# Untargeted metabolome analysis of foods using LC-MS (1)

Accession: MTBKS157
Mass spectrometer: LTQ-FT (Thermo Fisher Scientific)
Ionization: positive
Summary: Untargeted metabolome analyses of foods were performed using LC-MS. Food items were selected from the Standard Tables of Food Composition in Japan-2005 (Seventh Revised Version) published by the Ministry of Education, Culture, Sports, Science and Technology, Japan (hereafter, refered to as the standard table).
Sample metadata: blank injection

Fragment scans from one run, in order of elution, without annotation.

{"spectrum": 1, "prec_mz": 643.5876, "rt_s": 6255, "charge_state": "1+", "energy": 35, "moz": [267.2969,268.8715,273.0529,274.2186,287.2172,288.1165,314.2969,350.3168,397.2281,410.1046,420.2589,445.1282,508.2232,510.3949,534.5395,562.6046,568.3774,569.2392,576.1942,577.0423,593.3825,595.3796,598.6795,607.9530,611.8297,625.5508,626.4875,628.1212], "y": [61,54,35,74,117,39,32,102,168,182,72,288,358,102,277,77,42,54,155,102,31,83,80,54,94,999,121,35]}

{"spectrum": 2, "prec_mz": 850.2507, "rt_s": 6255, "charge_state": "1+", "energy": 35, "moz": [265.2347,267.2921,296.3471,330.1620,354.9545,370.2866,374.2097,395.3488,445.2086,464.1413,476.4233,502.9564,533.4531,555.5920,587.9446,595.5486,700.8128,709.6026,715.8299,733.4439,760.9642,782.6641,800.8459,814.5750,815.4384,831.9035,832.5759,833.5355], "y": [154,163,91,149,409,127,121,323,130,87,207,100,208,94,182,84,230,134,204,107,91,105,203,143,177,522,999,159]}

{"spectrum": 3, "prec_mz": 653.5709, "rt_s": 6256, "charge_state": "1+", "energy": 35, "moz": [186.9744,190.8888,233.0556,265.2112,299.0411,312.9847,319.0220,339.2657,508.0877,523.0997,561.8547,593.4971,622.3896,636.5257], "y": [148,146,476,217,386,999,96,372,157,106,483,344,368,96]}

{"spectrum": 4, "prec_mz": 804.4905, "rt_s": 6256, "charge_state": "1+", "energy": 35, "moz": [301.2052,327.1345,330.2056,339.1517,350.9022,355.3737,555.2166,579.4911,593.5607,635.5606,650.4163,653.4390,656.5401,669.5843,673.3541,683.0345,683.6432,741.9360,743.3551,785.7850,787.2500], "y": [37,72,64,81,48,118,94,81,48,110,67,48,101,42,106,180,252,51,38,46,999]}

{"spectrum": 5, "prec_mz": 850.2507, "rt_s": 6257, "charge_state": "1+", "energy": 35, "moz": [234.1615,300.2494,425.4109,463.3720,543.9901,549.0446,558.8830,561.2046,728.0916,730.5267,783.6121,792.0419,803.7208,832.3195], "y": [43,123,158,66,111,190,61,70,306,48,139,89,89,999]}

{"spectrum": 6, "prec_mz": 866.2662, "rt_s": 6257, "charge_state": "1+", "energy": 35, "moz": [251.0470,280.9445,282.2354,283.0695,285.2433,312.9204,314.2137,343.0190,355.1796,357.1614,384.2006,400.1915,414.8806,419.3146,446.8043,489.8623,524.3878,559.3179,673.9246,683.1396,698.6607,744.1891,798.1297,804.0011,817.0351,847.8958,849.2452,860.5069], "y": [142,458,157,169,182,169,123,166,999,226,403,124,118,175,100,166,118,224,118,167,219,670,142,250,118,919,112,346]}

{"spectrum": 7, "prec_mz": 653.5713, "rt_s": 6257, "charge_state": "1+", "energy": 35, "moz": [201.1175,203.1951,214.9104,246.8210,285.1829,310.2451,323.2801,341.1347,357.3208,359.2845,369.3933,371.3233,383.3605,389.1580,401.3351,407.0302,445.3828,458.3072,463.4356,471.8062,502.4189,548.3214,590.4986,597.6431,604.5430,618.4491,635.6578,637.2894], "y": [186,64,106,90,104,76,115,185,178,168,77,142,999,110,800,64,106,149,72,105,108,153,87,156,100,90,977,184]}

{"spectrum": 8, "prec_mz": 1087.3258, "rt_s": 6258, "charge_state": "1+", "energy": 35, "moz": [341.1741,354.9821,380.2947,416.2993,640.8877,676.5079,696.6902,821.8248,1002.2827,1017.3667,1069.0923], "y": [204,145,94,92,272,519,191,123,422,234,999]}

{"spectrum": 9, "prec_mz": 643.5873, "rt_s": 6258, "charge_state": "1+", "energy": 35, "moz": [207.8811,453.3552,536.5778,595.0441,626.9499], "y": [281,561,240,999,160]}

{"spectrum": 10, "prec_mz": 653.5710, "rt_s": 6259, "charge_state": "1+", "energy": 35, "moz": [186.9109,189.0415,215.7518,229.8708,263.2568,281.1422,299.0109,315.2671,355.1574,373.2063,383.3933,389.1555,401.1788,403.4209,467.5162,481.5040,521.4749,542.3702,550.1893,551.4594,553.3274,554.6561,569.9414,576.3888,608.5593,621.9167,635.2595,636.5560], "y": [61,70,200,147,82,171,102,55,63,166,999,73,324,69,179,71,71,113,60,64,55,74,70,115,161,87,645,122]}

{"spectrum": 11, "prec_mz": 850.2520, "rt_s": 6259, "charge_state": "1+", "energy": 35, "moz": [250.7533,281.0039,355.1492,399.4608,441.9490,485.3549,632.4722,661.2386,700.2936,717.6837,748.6103,772.3875,809.9710,814.7098,819.7747,832.2344,833.1069], "y": [63,32,165,32,40,40,76,33,68,57,53,30,72,36,44,999,77]}

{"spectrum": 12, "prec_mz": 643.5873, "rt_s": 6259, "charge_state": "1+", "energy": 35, "moz": [208.9531,211.1110,224.0764,243.2552,250.7576,253.1226,286.7431,307.3104,329.1550,335.6967,364.1262,387.3068,393.4128,419.1967,466.7501,483.5278,517.0000,523.2319,528.8422,548.7430,553.3012,555.3099,559.5392,563.7626,565.2356,595.1011,600.7394,627.2001], "y": [75,78,35,102,77,36,39,87,35,100,36,38,85,85,48,35,48,548,43,64,70,118,129,85,38,45,40,999]}

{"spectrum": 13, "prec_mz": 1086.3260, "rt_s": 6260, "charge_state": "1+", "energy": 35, "moz": [445.9785,605.6027,607.8358,732.8941,804.6031,991.4478,1020.1208,1028.9410,1038.0709,1058.8027], "y": [999,500,593,131,354,728,340,103,410,258]}

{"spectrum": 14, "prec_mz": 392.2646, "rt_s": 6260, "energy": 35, "moz": [114.9158,129.0014,139.1366,144.9508,167.2177,184.9888,202.9682,288.8315,307.3127,325.0215,347.9551,360.6677,361.4164,374.2771,375.2634], "y": [266,176,142,999,113,103,183,265,241,772,470,193,431,831,135]}

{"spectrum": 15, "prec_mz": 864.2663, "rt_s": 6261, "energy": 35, "moz": [249.0340,251.3072,266.9822,281.0060,294.9852,309.0652,341.3493,355.1292,358.8359,371.0310,373.0314,429.1038,445.1260,477.6579,502.4597,520.8273,613.0182,639.0237,654.9522,694.2850,743.4283,785.2728,796.4901,814.6524,827.8901,829.3599,847.1049,847.8613], "y": [155,196,114,197,186,109,378,999,245,324,206,63,104,259,150,231,231,359,252,94,186,134,399,263,145,135,737,204]}

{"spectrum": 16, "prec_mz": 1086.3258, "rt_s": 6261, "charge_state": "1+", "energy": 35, "moz": [429.0773,901.9199,914.1038,921.3029,969.8107,979.7065,1038.0016,1055.9211], "y": [283,687,384,314,999,316,673,941]}

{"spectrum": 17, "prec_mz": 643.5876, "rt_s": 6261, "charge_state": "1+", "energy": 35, "moz": [284.2740,298.1711,308.2106,325.1993,336.3269,357.1099,359.1057,399.0291,419.0208,440.2322,473.7341,509.1008,517.3738,523.0016,525.0613,543.6203,550.2847,568.6339,577.4039,594.3962,595.0526,606.9134,613.4525,626.9824], "y": [111,42,70,94,205,314,124,75,38,85,54,179,66,724,34,151,42,211,208,131,579,104,155,999]}

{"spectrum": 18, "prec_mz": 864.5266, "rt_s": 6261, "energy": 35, "moz": [251.1784,355.1800,385.3314,429.0105,461.6699,505.2944,510.3479,514.5284,523.2069,692.2141,711.5703,743.2606,770.5027], "y": [88,520,386,146,220,224,145,67,189,96,195,999,554]}

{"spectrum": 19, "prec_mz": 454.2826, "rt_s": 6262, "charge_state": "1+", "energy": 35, "moz": [124.8391,144.8394,146.9783,153.1091,173.0685,199.2430,247.1803,259.3167,283.1717,307.1600,315.1444,320.7530,353.2647,364.2617,368.3140,383.4717,386.7186,403.0340,405.3283,409.6721,418.8576,421.1762,435.9221,436.9621,437.8573,443.2564], "y": [180,187,194,378,216,78,71,112,87,166,152,114,840,184,271,100,70,57,167,230,482,127,999,134,168,454]}

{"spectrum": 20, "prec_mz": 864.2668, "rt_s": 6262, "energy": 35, "moz": [266.8358,281.1116,283.1762,321.7451,353.3506,355.2016,371.0973,429.1724,523.5327,546.5168,626.5024,743.3869,803.6787,815.1929,833.4986,847.0220], "y": [511,475,136,367,126,113,194,300,553,168,151,563,249,92,125,999]}

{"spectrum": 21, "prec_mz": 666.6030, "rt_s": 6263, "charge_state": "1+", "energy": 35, "moz": [311.0914,349.1298,389.2902,473.3533,549.4813,574.4836,600.2226,633.0866,649.7372,650.4274], "y": [153,162,465,698,269,184,999,492,572,249]}

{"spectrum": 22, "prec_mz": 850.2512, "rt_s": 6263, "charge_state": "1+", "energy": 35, "moz": [284.7614,354.9741,356.1468,372.1750,425.4232,447.0487,709.9258,713.9424,715.1174,753.9056,800.0439,808.7265,833.6993,844.7028], "y": [94,82,172,415,131,196,285,298,387,323,174,464,999,116]}

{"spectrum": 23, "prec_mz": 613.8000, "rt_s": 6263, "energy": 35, "moz": [165.9260,374.8739,386.4653,441.3500,460.7810,478.0352,478.9755,529.6898,530.3587,594.9253,596.2802], "y": [182,790,188,146,209,294,159,283,233,70,999]}

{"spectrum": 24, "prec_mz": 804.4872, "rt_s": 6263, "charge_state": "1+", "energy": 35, "moz": [372.8104,417.0472,593.5225,619.0878,683.0176,716.0655,787.3441], "y": [399,121,153,210,82,316,999]}

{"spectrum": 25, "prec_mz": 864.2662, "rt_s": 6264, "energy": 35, "moz": [269.2717,270.0533,281.1448,341.0500,371.0227,429.0856,435.8226,446.1451,519.0321,581.2263,607.9924,655.4609,743.3052,832.4284,845.5327,846.4095,847.3538], "y": [160,81,318,207,423,279,160,203,286,73,156,73,969,827,175,50,999]}

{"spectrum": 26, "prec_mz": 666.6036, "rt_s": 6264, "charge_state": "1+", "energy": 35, "moz": [221.2638,225.8824,237.2721,270.1769,305.3693,354.3057,431.5020,582.4057,592.2037,597.5693,600.3323], "y": [117,117,570,95,343,999,287,223,535,253,95]}

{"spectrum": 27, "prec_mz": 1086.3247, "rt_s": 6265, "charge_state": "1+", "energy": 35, "moz": [339.3231,355.0255,376.7721,446.0295,705.7054,789.9338,797.5903], "y": [228,225,538,345,999,298,490]}

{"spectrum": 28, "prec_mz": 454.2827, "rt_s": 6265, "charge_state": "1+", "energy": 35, "moz": [149.0294,185.0764,199.0750,220.0594,240.1734,258.9919,275.1916,281.1379,295.1083,353.2592,386.9890,395.3375,400.3954,405.3982,408.2011,422.0363,436.4245], "y": [628,440,999,344,91,267,217,108,73,207,91,276,228,167,192,600,777]}

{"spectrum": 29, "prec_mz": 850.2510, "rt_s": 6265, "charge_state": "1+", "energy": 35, "moz": [659.3644,748.6690,770.8441,792.5123], "y": [638,330,999,956]}

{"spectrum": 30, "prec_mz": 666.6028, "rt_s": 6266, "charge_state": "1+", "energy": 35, "moz": [305.3086,341.1177,356.4055,477.5428,485.4517,565.2515,595.7158,636.5544,649.4564], "y": [203,180,145,343,163,163,321,637,999]}

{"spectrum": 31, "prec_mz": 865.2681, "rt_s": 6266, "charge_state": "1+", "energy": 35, "moz": [249.0614,267.2237,268.0357,281.1119,298.1427,355.1692,415.0663,518.9436,550.5843,597.3792,613.8499,681.8246,685.4695,743.3323,744.2216,804.5005,815.8327,847.4327,848.5298], "y": [34,34,65,85,47,49,41,66,185,63,69,57,77,715,358,41,174,999,205]}

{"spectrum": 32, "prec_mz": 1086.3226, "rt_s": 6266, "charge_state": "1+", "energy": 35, "moz": [326.0073,371.7448,1060.9344], "y": [192,200,999]}

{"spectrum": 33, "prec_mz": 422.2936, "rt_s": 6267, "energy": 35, "moz": [122.9520,153.0989,154.9999,162.1186,171.0943,229.1855,236.0180,241.2271,244.0939,245.2248,260.0904,271.3227,283.3492,287.9797,309.8032,327.3938,334.2786,337.3392,350.2016,355.0654,357.2494,365.2094,373.0110,378.4526,387.0470,391.0592,404.2854,405.3337], "y": [66,96,175,273,151,151,77,61,140,181,105,118,411,136,120,88,71,675,219,999,137,108,435,81,196,821,647,210]}

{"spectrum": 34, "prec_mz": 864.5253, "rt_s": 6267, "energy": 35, "moz": [251.1510,253.0643,265.0837,281.3060,329.3930,341.1837,355.1750,371.0017,429.1990,435.0764,444.7179,491.5604,501.2262,518.9485,551.6202,625.5137,627.4518,631.0018,743.5139,753.7409,759.0504,761.5995,775.8342,781.1407,814.6798,817.7092,833.4581,847.2872], "y": [69,124,44,443,56,86,513,112,70,196,151,74,39,128,78,170,57,98,197,217,124,98,92,94,247,60,39,999]}

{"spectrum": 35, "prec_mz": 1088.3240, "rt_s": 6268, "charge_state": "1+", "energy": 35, "moz": [431.5466,471.3370,896.4680,1020.7118], "y": [999,624,732,898]}

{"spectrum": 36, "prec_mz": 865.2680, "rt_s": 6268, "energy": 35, "moz": [251.1172,309.2657,329.1092,345.2368,356.1812,372.0789,402.1148,416.8564,429.9573,504.1113,587.4052,639.3577,653.0451,656.0380,742.1216,744.3564,790.5969,804.7081,815.5593,834.1915,847.2767,848.2140], "y": [296,104,279,279,310,104,318,349,480,308,467,155,185,277,358,195,311,367,317,532,664,999]}

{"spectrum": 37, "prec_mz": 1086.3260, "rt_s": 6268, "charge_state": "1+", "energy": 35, "moz": [445.4335,486.1520,933.0164,1042.7018,1068.3933], "y": [419,289,600,999,693]}

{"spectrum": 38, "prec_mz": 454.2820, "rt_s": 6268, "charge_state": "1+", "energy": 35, "moz": [187.1825,195.1126,200.8756,233.1149,259.0986,313.0083,318.2599,327.3667,350.9575,361.2948,379.8992,391.0562,405.3684,423.1242,425.8345,436.4239], "y": [90,351,127,376,826,455,831,676,365,152,165,256,626,499,251,999]}

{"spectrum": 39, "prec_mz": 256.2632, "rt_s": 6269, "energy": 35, "moz": [86.0151,87.9945,92.9483,96.8995,100.0295,102.0260,113.9855,116.1212,124.9467,144.0835,149.1590,158.2066,172.2227,186.2123,200.1477,228.1043,238.2781], "y": [35,753,116,51,56,999,112,446,134,146,65,168,325,169,202,66,98]}

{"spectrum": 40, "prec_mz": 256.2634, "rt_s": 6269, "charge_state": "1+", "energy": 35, "moz": [73.9649,87.9793,90.9891,95.9467,97.0188,99.9665,101.9934,110.8751,116.0011,128.0340,129.8344,131.1400,143.9919,172.1238,186.1066,200.1604,216.9872,219.2425], "y": [46,999,36,51,143,74,529,249,512,104,98,62,43,437,150,54,37,53]}

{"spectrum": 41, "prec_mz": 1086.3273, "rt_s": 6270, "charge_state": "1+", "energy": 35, "moz": [490.5212,698.4841,1018.7911], "y": [533,340,999]}

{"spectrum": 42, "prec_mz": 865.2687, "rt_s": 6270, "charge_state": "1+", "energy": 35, "moz": [249.1185,267.1200,282.1562,313.3766,329.1683,341.2326,355.0074,371.7936,373.2540,429.2823,445.4163,488.4860,493.1491,520.7013,521.3951,566.8830,626.9659,632.3076,652.8162,709.5352,743.5305,744.3941,760.9268,763.4205,797.4715,830.2599,847.2516,848.3310], "y": [74,86,76,71,130,287,215,179,74,162,129,135,121,291,74,136,76,156,72,88,677,81,152,75,94,117,999,637]}

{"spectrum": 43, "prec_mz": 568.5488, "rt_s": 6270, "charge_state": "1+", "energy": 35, "moz": [284.3203,313.3825,501.1783,519.1608,537.1732,540.4793,550.6732,551.2841,552.0154], "y": [39,49,43,62,95,33,999,365,155]}

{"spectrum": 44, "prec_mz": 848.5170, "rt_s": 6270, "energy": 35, "moz": [311.2283,320.3903,352.3176,372.8842,389.2960,415.2413,445.3709,593.4543,675.6021,726.8842,795.2556,811.1871,812.6543,813.4874,831.4666], "y": [37,126,48,37,73,80,114,44,134,139,229,85,70,62,999]}

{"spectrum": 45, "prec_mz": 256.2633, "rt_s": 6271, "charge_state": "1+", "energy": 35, "moz": [73.8982,76.9193,87.9380,95.0118,100.0657,101.9626,144.1649,158.1198,162.8770,186.1038,191.0357,211.8369,214.1757,228.0936], "y": [58,146,559,153,57,999,107,204,51,456,47,118,58,219]}

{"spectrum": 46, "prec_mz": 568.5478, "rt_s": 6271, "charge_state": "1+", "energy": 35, "moz": [269.2565,301.1326,315.3696,501.3449,550.6227,551.3401,551.9490], "y": [38,65,68,68,999,273,162]}

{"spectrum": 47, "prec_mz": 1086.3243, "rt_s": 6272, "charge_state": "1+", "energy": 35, "moz": [522.7447,634.3225,669.2845,703.4243,1010.4890,1036.5493,1062.8276], "y": [418,225,167,610,999,464,181]}

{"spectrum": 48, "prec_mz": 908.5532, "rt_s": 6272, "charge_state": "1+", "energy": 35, "moz": [247.8429,267.2097,371.7789,429.0446,503.4030,597.8089,654.9542,683.3881,715.3730,787.3150,858.3001,872.2696,891.3226], "y": [372,193,153,165,109,217,405,335,236,387,300,344,999]}

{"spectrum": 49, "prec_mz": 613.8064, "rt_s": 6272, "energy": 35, "moz": [242.9333,270.8167,272.9962,287.0999,288.1189,292.7603,311.2360,314.0045,343.3491,355.3805,357.0170,358.0863,375.4618,393.3622,403.6641,436.2047,478.3677,479.2560,483.3339,564.1287,566.7443,577.6389,578.6777,596.3419], "y": [58,103,260,261,108,210,134,119,108,91,555,194,198,321,91,52,271,230,52,240,127,91,139,999]}

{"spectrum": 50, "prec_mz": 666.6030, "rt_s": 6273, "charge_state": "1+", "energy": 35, "moz": [225.1554,317.1696,474.5438,532.7969,535.1126,535.8340,541.5250,545.1583,548.5401,554.3350,596.3270,599.8821,601.5546,612.2421,617.3112,632.6711,635.3502,648.1651,649.4086], "y": [554,352,211,270,270,712,189,144,179,217,238,131,400,390,999,109,599,309,261]}

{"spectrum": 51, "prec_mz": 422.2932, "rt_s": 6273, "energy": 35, "moz": [161.1030,169.1734,185.0743,187.1833,201.0569,226.8887,244.8338,254.9366,264.8763,265.8988,271.2274,279.1611,283.3068,295.3178,296.8521,311.3262,336.2900,350.3602,351.2429,353.6721,355.2851,357.1494,372.6896,375.1239,377.1812,391.2560,403.4860,405.2235], "y": [147,122,195,276,368,200,220,692,512,192,291,195,154,382,192,201,123,341,227,314,222,313,999,248,839,666,260,201]}
